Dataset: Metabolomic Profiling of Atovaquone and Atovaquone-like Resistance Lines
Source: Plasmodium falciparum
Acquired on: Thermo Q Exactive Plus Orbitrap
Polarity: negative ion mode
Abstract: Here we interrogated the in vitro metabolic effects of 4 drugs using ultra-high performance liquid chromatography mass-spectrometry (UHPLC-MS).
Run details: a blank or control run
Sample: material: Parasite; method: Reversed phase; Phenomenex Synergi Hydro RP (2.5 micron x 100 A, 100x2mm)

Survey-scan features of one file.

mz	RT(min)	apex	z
301.213	18.33	1.3e5	-
294.244	18.34	1.5e5	1
255.160	18.34	7.1e4	-
373.235	18.34	6.1e4	-
285.182	18.35	1.6e5	1
319.216	18.35	1.3e5	-
356.208	18.36	3.6e5	1
453.370	18.37	3.1e5	1
395.292	18.37	1.9e5	1
342.193	18.37	9.4e4	-
393.349	18.38	1.6e5	1
510.391	18.38	1.5e5	1
401.339	18.39	3.5e5	1
358.224	18.39	1.5e5	-
540.365	18.39	1.4e5	1
344.208	18.39	8.0e4	-
349.190	18.39	7.0e4	-
334.185	18.39	6.8e4	-
284.151	18.40	2.3e5	1
324.182	18.40	1.1e5	-
483.308	18.40	9.0e4	-
569.454	18.40	6.8e4	1
316.177	18.40	5.8e4	-
252.197	18.41	3.4e5	1
269.140	18.41	1.7e5	1
538.386	18.41	1.5e5	1
339.182	18.41	8.3e4	-
339.145	18.41	7.6e4	-
267.208	18.42	2.7e5	1
340.249	18.42	4.9e4	-
479.349	18.43	1.6e5	1
347.211	18.43	1.4e5	1
288.174	18.45	8.7e4	-
370.296	18.45	5.2e4	-
312.182	18.46	3.6e5	1
385.308	18.46	1.6e5	-
299.198	18.46	1.3e5	-
291.172	18.46	1.1e5	-
352.286	18.46	6.0e4	-
427.354	18.48	1.0e5	-
499.412	18.48	5.5e4	-
327.229	18.50	2.5e5	1
495.344	18.50	1.2e5	1
340.177	18.50	6.7e4	-
304.169	18.50	6.7e4	-
310.165	18.50	6.4e4	-
305.187	18.50	6.3e4	-
305.200	18.50	6.2e4	-
354.302	18.50	5.7e4	-
552.365	18.50	5.2e4	-
272.151	18.50	1.1e5	-
264.161	18.50	1.0e5	-
331.179	18.50	9.7e4	-
329.281	18.50	8.9e4	-
479.313	18.50	6.1e4	-
790.166	18.50	5.5e4	-
368.317	18.50	5.4e4	-
255.171	18.52	1.1e5	-
332.200	18.52	9.1e4	-
280.156	18.52	8.2e4	-
448.326	18.52	6.7e4	-
346.260	18.52	5.5e4	-
338.270	18.52	4.9e4	-
394.976	18.52	3.6e5	-
325.213	18.52	3.0e5	1
358.204	18.52	1.4e5	-
350.234	18.52	1.2e5	-
332.164	18.52	1.1e5	-
580.433	18.52	1.1e5	1
329.216	18.52	6.5e4	-
282.148	18.52	5.1e4	-
580.470	18.53	2.5e5	1
537.391	18.53	1.4e5	-
594.449	18.53	1.2e5	-
487.339	18.53	9.9e4	1
276.137	18.53	8.3e4	-
552.402	18.53	8.0e4	-
489.295	18.54	2.0e5	1
550.386	18.54	8.5e4	-
520.376	18.54	7.3e4	-
555.366	18.54	5.7e4	-
596.464	18.54	5.2e4	-
522.391	18.54	5.1e4	-
399.287	18.55	2.7e5	1
523.375	18.55	2.6e5	1
539.370	18.55	2.5e5	1
503.311	18.55	2.5e5	1
521.360	18.55	1.7e5	1
451.318	18.55	1.3e5	1
527.370	18.55	1.1e5	1
494.313	18.55	1.1e5	-
493.365	18.55	8.2e4	-
469.329	18.56	3.6e5	1
345.189	18.56	3.5e5	1
252.161	18.56	2.6e5	-
484.339	18.56	2.0e5	1
471.344	18.56	1.2e5	1
357.276	18.56	1.1e5	-
559.337	18.56	1.0e5	-
400.271	18.56	9.3e4	-
566.381	18.56	7.8e4	-
524.343	18.56	7.0e4	-
575.418	18.56	6.6e4	-
298.119	18.56	5.9e4	-
565.386	18.56	5.8e4	-
568.397	18.56	5.3e4	-
545.321	18.56	5.3e4	-
359.169	18.56	5.1e4	-
339.229	18.57	3.4e5	1
378.190	18.57	1.5e5	-
553.386	18.57	1.3e5	-
580.396	18.57	1.2e5	1
250.145	18.57	6.9e4	-
366.193	18.57	6.7e4	-
254.213	18.57	4.9e4	-
593.381	18.58	1.0e5	1
498.355	18.58	9.6e4	1
322.899	18.58	7.6e4	-
592.397	18.58	6.0e4	-
360.293	18.59	1.4e5	-
396.112	18.59	7.0e4	-
609.413	18.59	5.9e4	-
636.423	18.59	5.5e4	-
402.211	18.60	2.8e5	1
257.187	18.60	2.4e5	1
341.208	18.60	2.1e5	1
290.197	18.60	1.6e5	-
401.215	18.60	1.4e5	-
281.187	18.60	1.1e5	-
554.381	18.60	8.5e4	-
578.454	18.60	8.3e4	1
277.192	18.60	8.1e4	-
468.344	18.60	6.5e4	-
582.376	18.60	6.0e4	-
370.243	18.60	5.9e4	-
424.355	18.60	5.6e4	-
301.213	18.61	2.6e5	1
264.137	18.61	1.5e5	-
262.181	18.61	1.2e5	-
384.312	18.61	1.1e5	-
341.985	18.61	7.7e4	-
564.438	18.61	7.7e4	1
398.255	18.61	7.7e4	-
392.208	18.61	6.3e4	-
374.266	18.61	5.7e4	-
289.166	18.61	5.5e4	-
277.169	18.61	5.2e4	-
540.402	18.62	1.6e5	1
337.286	18.62	8.2e4	-
551.370	18.62	6.2e4	-
379.224	18.63	9.5e4	-
266.134	18.63	4.9e4	-
373.263	18.64	2.4e5	-
375.260	18.64	9.2e4	-
595.397	18.64	6.7e4	-
300.182	18.65	2.5e5	-
370.224	18.65	1.6e5	1
383.292	18.65	1.5e5	1
372.276	18.65	1.4e5	1
303.193	18.65	1.4e5	-
479.386	18.65	1.2e5	1
356.281	18.65	1.1e5	-
404.227	18.65	1.1e5	-
354.265	18.65	9.1e4	-
342.265	18.65	8.4e4	-
423.287	18.65	7.7e4	-
404.242	18.65	5.7e4	-
251.126	18.65	5.4e4	-
597.413	18.65	5.3e4	-
481.401	18.66	3.1e5	1
441.334	18.66	2.9e5	1
526.386	18.66	2.4e5	1
426.323	18.66	1.4e5	1
390.226	18.66	1.2e5	-
410.291	18.66	9.0e4	-
352.250	18.66	8.9e4	-
305.098	18.66	7.3e4	-
434.310	18.66	6.9e4	-
382.260	18.66	6.4e4	-
261.171	18.66	6.3e4	-
497.396	18.66	6.2e4	-
411.323	18.66	6.0e4	-
452.302	18.66	6.0e4	-
412.307	18.66	5.5e4	-
384.276	18.66	5.4e4	-
400.307	18.66	5.1e4	-
403.231	18.66	5.0e4	-
299.234	18.67	3.1e5	1
310.166	18.67	8.3e4	-
581.418	18.67	8.1e4	-
440.302	18.67	7.6e4	-
387.177	18.67	7.4e4	-
352.286	18.67	5.6e4	-
428.302	18.67	4.9e4	-
424.307	18.68	3.0e5	1
269.140	18.68	1.6e5	-
442.318	18.68	1.1e5	-
422.292	18.68	7.0e4	-
582.449	18.69	8.7e4	1
408.276	18.69	5.7e4	-
387.250	18.69	5.4e4	-
279.160	18.69	5.3e4	-
318.184	18.70	2.5e5	1
510.391	18.70	1.8e5	1
511.375	18.70	1.5e5	-
369.980	18.70	5.0e4	-
298.166	18.71	1.7e5	-
371.292	18.71	1.1e5	-
565.423	18.71	8.4e4	-
393.240	18.71	6.7e4	-
309.171	18.71	6.5e4	-
345.218	18.71	6.2e4	-
371.255	18.72	2.9e5	1
461.182	18.72	2.1e5	1
388.232	18.72	2.0e5	1
283.239	18.72	1.9e5	1
293.164	18.72	1.5e5	-
250.181	18.72	1.4e5	-
317.208	18.72	1.3e5	-
293.187	18.72	1.1e5	-
427.986	18.72	1.1e5	-
351.229	18.72	1.1e5	-
387.236	18.72	1.0e5	-
406.279	18.72	8.8e4	-
390.284	18.72	7.0e4	-
297.147	18.72	6.5e4	-
414.298	18.72	5.8e4	-
349.190	18.72	5.8e4	-
387.323	18.72	5.4e4	-
311.234	18.73	1.8e5	1
363.229	18.73	7.6e4	-
482.360	18.73	6.5e4	-
310.275	18.74	1.8e5	1
347.211	18.74	1.4e5	-
251.213	18.75	1.5e5	1
291.185	18.75	1.1e5	-
840.163	18.75	1.1e5	1
638.953	18.75	8.5e4	-
262.145	18.76	7.6e4	-
340.286	18.76	7.2e4	-
288.174	18.76	6.0e4	-
255.208	18.78	1.3e5	-
251.096	18.78	1.2e5	-
252.197	18.79	2.3e5	1
467.161	18.79	1.4e5	1
308.260	18.79	1.1e5	-
338.198	18.79	1.0e5	-
316.232	18.79	8.0e4	-
443.349	18.79	6.0e4	-
345.240	18.80	1.4e5	-
350.197	18.80	1.1e5	-
362.230	18.80	6.6e4	-
508.376	18.81	1.3e5	-
633.460	18.81	9.5e4	-
720.529	18.81	7.8e4	1
598.444	18.81	7.1e4	-
380.208	18.81	7.0e4	-
557.381	18.82	5.6e4	-
561.402	18.83	9.7e4	1
368.317	18.84	3.5e5	1
317.200	18.84	3.4e5	1
324.179	18.84	3.0e5	1
485.360	18.84	2.9e5	1
318.192	18.84	1.5e5	-
278.153	18.84	1.4e5	-
524.407	18.84	1.4e5	1
542.417	18.84	1.3e5	1
541.386	18.84	1.2e5	1
315.201	18.84	1.1e5	-
271.203	18.84	9.7e4	-
577.434	18.84	9.6e4	-
527.406	18.84	7.6e4	-
301.250	18.84	7.4e4	-
610.444	18.84	7.4e4	-
459.344	18.84	7.1e4	-
402.286	18.84	6.7e4	-
367.224	18.84	6.7e4	-
389.245	18.84	6.6e4	-
526.459	18.84	5.7e4	-
491.310	18.84	5.3e4	-
595.433	18.84	5.0e4	-
348.201	18.85	3.4e5	1
553.386	18.85	3.3e5	1
469.328	18.85	3.1e5	1
357.276	18.85	2.4e5	1
372.220	18.85	2.3e5	1
416.227	18.85	2.3e5	1
537.355	18.85	1.6e5	1
346.179	18.85	1.5e5	-
347.204	18.85	1.5e5	-
308.187	18.85	1.5e5	1
305.200	18.85	1.4e5	-
250.218	18.85	1.2e5	-
434.310	18.85	1.2e5	-
304.194	18.85	8.9e4	-
294.148	18.85	8.8e4	-
592.433	18.85	8.4e4	-
485.323	18.85	7.6e4	-
501.355	18.85	7.4e4	-
575.368	18.85	7.1e4	-
609.413	18.85	6.3e4	-
424.355	18.85	5.9e4	-
371.224	18.85	5.9e4	-
433.314	18.85	5.8e4	-
569.381	18.85	5.4e4	-
348.176	18.85	5.3e4	-
529.386	18.85	5.0e4	-
645.460	18.85	4.9e4	-
319.216	18.86	3.6e5	1
294.171	18.87	2.3e5	1
621.413	18.87	1.1e5	1
415.231	18.87	1.0e5	-
566.418	18.87	7.6e4	-
335.234	18.87	6.6e4	-
250.976	18.87	5.8e4	-
375.229	18.87	5.5e4	-
392.206	18.88	2.0e5	-
352.261	18.88	5.9e4	-
555.474	18.89	5.9e4	-
444.973	18.90	3.4e5	1
267.160	18.90	1.7e5	-
373.312	18.90	1.4e5	-
539.370	18.90	1.4e5	-
346.260	18.90	1.1e5	-
295.155	18.90	8.8e4	-
418.316	18.91	1.5e5	1
362.255	18.91	1.5e5	1
332.244	18.91	1.4e5	-
471.344	18.91	1.3e5	1
315.181	18.91	7.8e4	-
417.319	18.91	6.8e4	-
408.279	18.91	5.4e4	-
395.328	18.92	2.7e5	1
455.313	18.92	2.5e5	1
264.137	18.92	2.4e5	1
394.294	18.92	2.0e5	1
275.187	18.92	2.0e5	-
541.459	18.92	1.7e5	1
384.312	18.92	1.0e5	-
388.271	18.92	7.8e4	-
607.506	18.92	7.4e4	-
467.349	18.92	6.2e4	-
521.360	18.93	1.3e5	-
577.423	18.93	1.0e5	-
453.334	18.93	6.7e4	-
582.412	18.93	4.9e4	-
579.511	18.94	2.2e5	1
330.184	18.94	1.7e5	1
309.255	18.94	7.1e4	-
304.213	18.95	1.3e5	-
408.312	18.95	1.1e5	-
382.260	18.95	9.9e4	-
451.318	18.95	8.1e4	-
260.142	18.95	4.9e4	-
493.365	18.96	3.1e5	1
399.250	18.96	1.8e5	1
399.194	18.96	1.4e5	1
426.323	18.96	9.7e4	-
391.273	18.96	9.5e4	-
381.312	18.96	6.0e4	-
535.375	18.96	6.0e4	-
495.380	18.96	5.5e4	-
323.234	18.97	1.8e5	-
375.206	18.97	7.6e4	-
520.375	18.97	6.0e4	-
323.271	18.97	5.4e4	-
385.307	18.98	3.3e5	1
320.200	18.98	2.1e5	1
509.396	18.98	1.8e5	1
359.211	18.98	1.3e5	1
316.169	18.98	1.1e5	-
521.396	18.98	7.6e4	-
525.391	18.99	1.5e5	1
368.244	18.99	1.5e5	1
550.386	18.99	1.4e5	1
537.391	18.99	1.1e5	-
360.201	18.99	6.5e4	-
322.275	18.99	5.5e4	-
328.213	19.00	3.4e5	-
357.240	19.00	3.2e5	1
890.160	19.00	1.5e5	1
688.950	19.00	1.4e5	-
285.218	19.00	1.2e5	-
343.971	19.00	9.9e4	-
308.235	19.00	9.8e4	-
506.196	19.00	8.7e4	-
343.224	19.00	8.1e4	-
333.195	19.00	8.0e4	-
617.428	19.00	5.5e4	-
336.181	19.00	5.4e4	-
335.169	19.00	5.0e4	-
374.245	19.01	3.4e5	1
407.255	19.01	2.0e5	1
279.208	19.01	1.8e5	1
381.240	19.01	8.6e4	-
601.397	19.01	8.0e4	-
306.208	19.01	6.9e4	-
424.307	19.01	6.1e4	-
542.417	19.01	6.0e4	-
459.344	19.01	5.6e4	-
